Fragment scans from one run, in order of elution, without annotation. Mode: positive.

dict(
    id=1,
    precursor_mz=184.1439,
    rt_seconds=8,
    mz=[82.995, 143.048, 101.007, 101.103, 142.086, 124.015, 59.063, 84.081, 125.099, 142.024, 101.948, 55.960, 83.083, 124.024, 55.053],
    rel=[100, 43, 37, 37, 32, 25, 23, 23, 22, 14, 11, 9, 8, 7, 4]
)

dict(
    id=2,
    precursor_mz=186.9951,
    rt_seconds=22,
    mz=[104.989, 112.890],
    rel=[100, 12]
)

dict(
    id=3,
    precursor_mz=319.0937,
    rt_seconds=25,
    mz=[319.095, 138.938, 136.940, 220.942, 236.916, 218.942, 274.908, 94.931, 234.914],
    rel=[100, 15, 9, 8, 5, 4, 3, 1, 1]
)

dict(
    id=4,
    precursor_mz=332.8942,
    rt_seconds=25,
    mz=[136.940, 234.917, 332.894],
    rel=[100, 82, 40]
)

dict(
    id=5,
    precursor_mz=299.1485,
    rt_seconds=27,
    mz=[135.080, 282.139, 129.053, 225.100, 165.076, 107.088, 111.042, 186.997, 130.937, 69.036, 240.127, 147.063, 211.119, 197.105, 195.095, 271.140, 284.113, 108.089, 136.083, 243.060, 243.068, 83.050, 91.058, 281.117, 212.099, 257.128, 196.106, 61.036, 155.072, 271.157, 255.112, 241.098, 135.001, 239.102, 134.075, 217.088],
    rel=[100, 80, 47, 47, 47, 39, 34, 33, 30, 29, 25, 25, 22, 20, 19, 19, 18, 16, 15, 14, 14, 14, 11, 10, 10, 10, 9, 8, 8, 8, 7, 7, 7, 7, 7, 7]
)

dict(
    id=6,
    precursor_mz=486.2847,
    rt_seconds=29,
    mz=[486.284, 100.113, 387.180, 83.087, 105.071, 267.121],
    rel=[100, 47, 13, 5, 4, 2]
)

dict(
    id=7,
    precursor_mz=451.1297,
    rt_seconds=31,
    mz=[451.135, 433.139, 331.125, 434.163, 415.322, 339.048, 395.093, 414.296, 395.112, 390.974, 388.904],
    rel=[100, 34, 18, 11, 11, 10, 9, 7, 7, 7, 4]
)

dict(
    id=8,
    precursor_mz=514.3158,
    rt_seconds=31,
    mz=[514.315, 100.113, 415.211, 119.086, 135.080, 83.087, 281.138],
    rel=[100, 34, 31, 18, 4, 4, 3]
)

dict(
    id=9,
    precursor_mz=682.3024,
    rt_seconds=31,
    mz=[682.296, 296.126, 387.182, 425.131, 134.097, 622.205, 622.174, 268.204, 453.172, 620.180, 279.095, 347.082, 647.172, 426.141, 105.071],
    rel=[100, 18, 11, 6, 5, 4, 3, 3, 2, 2, 2, 2, 1, 1, 1]
)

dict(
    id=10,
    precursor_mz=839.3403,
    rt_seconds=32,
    mz=[453.167, 425.136, 839.340],
    rel=[100, 31, 12]
)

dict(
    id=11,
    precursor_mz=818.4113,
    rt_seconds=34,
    mz=[415.211, 432.237, 387.180, 818.407, 404.205, 119.085, 281.139],
    rel=[100, 48, 28, 27, 16, 11, 5]
)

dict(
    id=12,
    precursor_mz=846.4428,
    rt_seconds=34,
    mz=[415.210, 432.237, 846.441, 119.085, 281.138, 135.080],
    rel=[100, 48, 19, 13, 9, 4]
)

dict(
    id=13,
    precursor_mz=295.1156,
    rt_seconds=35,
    mz=[133.066, 277.216, 149.021, 277.148, 127.040, 205.092, 161.091, 135.118, 235.163, 79.057, 151.111, 107.087],
    rel=[100, 33, 27, 18, 10, 9, 8, 8, 7, 6, 5, 5]
)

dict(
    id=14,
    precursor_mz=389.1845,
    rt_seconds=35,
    mz=[389.185, 105.070, 106.072, 201.044, 107.075, 329.065, 269.120, 166.082, 91.050],
    rel=[100, 46, 29, 20, 17, 10, 7, 3, 2]
)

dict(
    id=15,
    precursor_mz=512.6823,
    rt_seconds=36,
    mz=[327.203, 495.392, 477.346, 100.112, 455.188, 441.323, 97.075, 495.316, 453.153, 445.334, 133.087, 81.071, 119.084, 459.359, 415.193, 184.076, 415.208, 98.102, 177.113, 477.374, 453.170],
    rel=[100, 49, 34, 27, 18, 17, 16, 14, 13, 13, 12, 11, 9, 9, 8, 8, 6, 6, 6, 5, 4]
)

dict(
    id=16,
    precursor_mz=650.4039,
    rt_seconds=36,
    mz=[650.408, 219.175, 437.192, 454.173, 236.136, 437.181, 119.086, 453.160, 453.176, 235.192, 438.215, 415.222, 415.206, 387.194, 236.169, 438.192],
    rel=[100, 54, 23, 21, 17, 12, 10, 10, 9, 8, 8, 7, 6, 5, 4, 4]
)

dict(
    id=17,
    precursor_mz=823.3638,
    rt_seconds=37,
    mz=[437.194, 823.365, 409.161],
    rel=[100, 30, 26]
)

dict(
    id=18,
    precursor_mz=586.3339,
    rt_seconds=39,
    mz=[586.335, 299.136, 300.141, 371.226, 119.084, 569.425, 171.148, 569.407, 415.214, 526.101, 172.108, 100.112, 455.159, 283.166, 172.152, 177.109, 127.084, 172.198, 551.383, 455.173, 239.138, 327.204, 172.141, 133.079, 133.092, 569.297, 551.406, 487.233, 170.129, 437.214, 405.939, 569.454, 89.060],
    rel=[100, 63, 61, 17, 16, 16, 14, 12, 12, 11, 9, 9, 9, 9, 8, 8, 7, 5, 5, 4, 4, 4, 4, 4, 4, 4, 4, 4, 4, 4, 3, 3, 3]
)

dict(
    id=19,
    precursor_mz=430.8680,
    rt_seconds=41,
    mz=[415.218, 133.064, 119.086, 297.131, 263.126, 395.289, 135.079, 413.312, 413.199, 395.318, 279.111, 177.131, 414.197, 281.141, 280.129, 261.109, 269.191, 161.138],
    rel=[100, 62, 58, 51, 28, 28, 22, 14, 14, 14, 12, 12, 11, 9, 9, 8, 6, 4]
)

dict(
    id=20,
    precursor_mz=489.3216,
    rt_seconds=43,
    mz=[74.099, 444.206, 416.212, 75.099, 319.090, 120.087, 119.080, 102.128, 129.053, 472.228, 472.250, 181.100, 59.062, 119.088, 275.057],
    rel=[100, 27, 21, 17, 13, 12, 12, 11, 11, 11, 11, 7, 6, 5, 4]
)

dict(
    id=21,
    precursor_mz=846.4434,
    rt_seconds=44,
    mz=[415.211, 432.238, 846.443, 119.086, 281.139],
    rel=[100, 27, 11, 11, 9]
)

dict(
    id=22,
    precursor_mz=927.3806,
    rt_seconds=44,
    mz=[513.179, 927.382, 867.360, 453.159],
    rel=[100, 50, 49, 19]
)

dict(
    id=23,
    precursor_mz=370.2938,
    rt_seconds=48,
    mz=[370.296, 314.126, 85.030, 311.225, 313.115, 258.064, 100.112, 353.176, 353.270, 133.066, 209.187, 317.249, 335.256, 121.103, 307.264, 135.114, 84.057, 257.052, 83.049, 55.056, 191.180, 325.291, 148.126, 60.083],
    rel=[100, 17, 11, 6, 5, 4, 3, 3, 3, 2, 2, 2, 1, 1, 1, 1, 1, 1, 1, 1, 1, 1, 1, 1]
)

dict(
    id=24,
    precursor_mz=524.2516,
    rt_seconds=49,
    mz=[451.164, 395.101, 331.130, 524.255, 387.193, 433.157, 507.223, 377.092],
    rel=[100, 22, 13, 13, 9, 8, 8, 7]
)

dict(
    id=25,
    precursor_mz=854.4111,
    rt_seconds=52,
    mz=[438.199, 439.199, 854.407, 437.195, 440.203],
    rel=[100, 92, 62, 51, 48]
)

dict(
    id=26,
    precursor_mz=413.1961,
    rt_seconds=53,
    mz=[413.196, 133.065, 279.124, 263.126, 119.083, 395.192, 151.073, 135.085, 100.112, 129.059, 381.150, 353.026, 83.054, 111.045, 83.085],
    rel=[100, 65, 41, 13, 12, 9, 7, 6, 5, 4, 3, 3, 3, 3, 3]
)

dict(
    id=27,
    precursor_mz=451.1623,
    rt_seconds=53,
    mz=[451.164, 395.103, 331.130, 433.154, 387.193, 377.094, 175.015, 339.038, 275.069, 434.185, 321.028, 165.034, 147.021, 434.165, 231.075, 181.025, 313.123],
    rel=[100, 27, 26, 11, 10, 8, 8, 3, 3, 3, 3, 2, 2, 2, 1, 1, 1]
)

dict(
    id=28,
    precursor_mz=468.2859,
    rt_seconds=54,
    mz=[451.165, 184.073, 100.113, 395.103, 331.130, 377.095, 433.338, 451.356, 175.019, 387.192, 104.110, 339.045, 83.086],
    rel=[100, 62, 51, 44, 23, 14, 14, 10, 6, 6, 5, 5, 4]
)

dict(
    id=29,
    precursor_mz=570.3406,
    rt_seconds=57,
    mz=[570.338, 100.113, 535.393, 184.075, 471.245, 553.409, 449.161, 385.208, 119.085, 510.185, 428.979, 517.158, 393.070, 517.376, 517.405, 133.084, 277.117, 457.264, 411.171, 553.189, 525.234, 511.156, 469.116, 439.245, 251.126, 453.239, 440.226, 186.225, 415.202, 393.082, 510.093, 471.274, 156.134, 307.268, 397.138, 104.104],
    rel=[100, 9, 6, 5, 5, 4, 4, 4, 4, 3, 3, 3, 2, 2, 2, 2, 2, 2, 1, 1, 1, 1, 1, 1, 1, 1, 1, 1, 1, 1, 1, 1, 1, 1, 1, 1]
)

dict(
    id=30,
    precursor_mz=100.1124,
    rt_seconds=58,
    mz=[55.058, 83.087, 100.114],
    rel=[100, 70, 58]
)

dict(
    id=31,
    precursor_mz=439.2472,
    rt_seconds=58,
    mz=[119.087, 439.243, 261.108, 214.954, 133.068, 91.058, 111.045, 135.083, 223.168, 100.108, 107.085],
    rel=[100, 69, 56, 25, 17, 10, 8, 6, 6, 5, 4]
)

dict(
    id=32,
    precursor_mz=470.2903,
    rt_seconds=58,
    mz=[417.330, 100.112, 88.113, 74.095, 452.285, 74.103, 453.152, 185.072, 389.354, 133.063, 435.335, 101.117],
    rel=[100, 49, 41, 37, 35, 23, 23, 22, 21, 13, 11, 5]
)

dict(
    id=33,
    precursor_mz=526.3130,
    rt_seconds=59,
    mz=[526.316, 453.169, 100.114, 452.176, 427.204, 493.317, 509.270, 509.386, 427.217, 333.143, 397.112, 249.186, 119.088, 396.110, 491.371, 473.358, 365.145, 267.198, 468.293, 397.087, 332.136, 466.105, 389.205, 337.275, 394.189, 379.095, 166.037, 83.091, 147.114, 133.091, 524.658, 184.074, 465.965, 175.145],
    rel=[100, 25, 11, 8, 8, 7, 7, 7, 6, 5, 5, 4, 4, 4, 4, 4, 3, 3, 3, 2, 2, 2, 2, 2, 1, 1, 1, 1, 1, 1, 1, 1, 1, 1]
)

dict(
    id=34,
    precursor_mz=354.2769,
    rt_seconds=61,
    mz=[88.113, 354.277, 88.077, 267.173, 98.985, 211.110],
    rel=[100, 51, 14, 13, 8, 5]
)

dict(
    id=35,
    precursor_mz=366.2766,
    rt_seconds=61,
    mz=[100.113, 366.277, 98.985, 267.172, 211.109, 83.087, 155.047, 88.113, 88.076],
    rel=[100, 91, 30, 29, 14, 13, 10, 6, 4]
)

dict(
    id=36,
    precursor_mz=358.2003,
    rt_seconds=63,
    mz=[341.092, 256.963, 358.203, 313.146, 341.185, 152.062],
    rel=[100, 26, 20, 18, 6, 5]
)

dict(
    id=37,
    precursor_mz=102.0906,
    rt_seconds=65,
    mz=[60.047, 102.093, 60.084, 58.067, 74.100],
    rel=[100, 90, 24, 12, 6]
)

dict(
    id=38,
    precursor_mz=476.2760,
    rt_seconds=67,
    mz=[476.280, 335.256, 335.277, 59.063, 210.166],
    rel=[100, 25, 10, 1, 1]
)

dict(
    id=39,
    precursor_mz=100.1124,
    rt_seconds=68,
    mz=[55.058, 83.087, 100.114, 53.042],
    rel=[100, 84, 73, 5]
)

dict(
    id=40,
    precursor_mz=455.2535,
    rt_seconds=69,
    mz=[455.253, 59.063, 119.085, 437.367],
    rel=[100, 48, 6, 3]
)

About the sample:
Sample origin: Homo sapiens
Sample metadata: method: reversed-phase LC-MS, positive mode, QTOF; treatment: peak exercise; material: plasma; clinical group: scleroderma, low risk of PAH
Dataset: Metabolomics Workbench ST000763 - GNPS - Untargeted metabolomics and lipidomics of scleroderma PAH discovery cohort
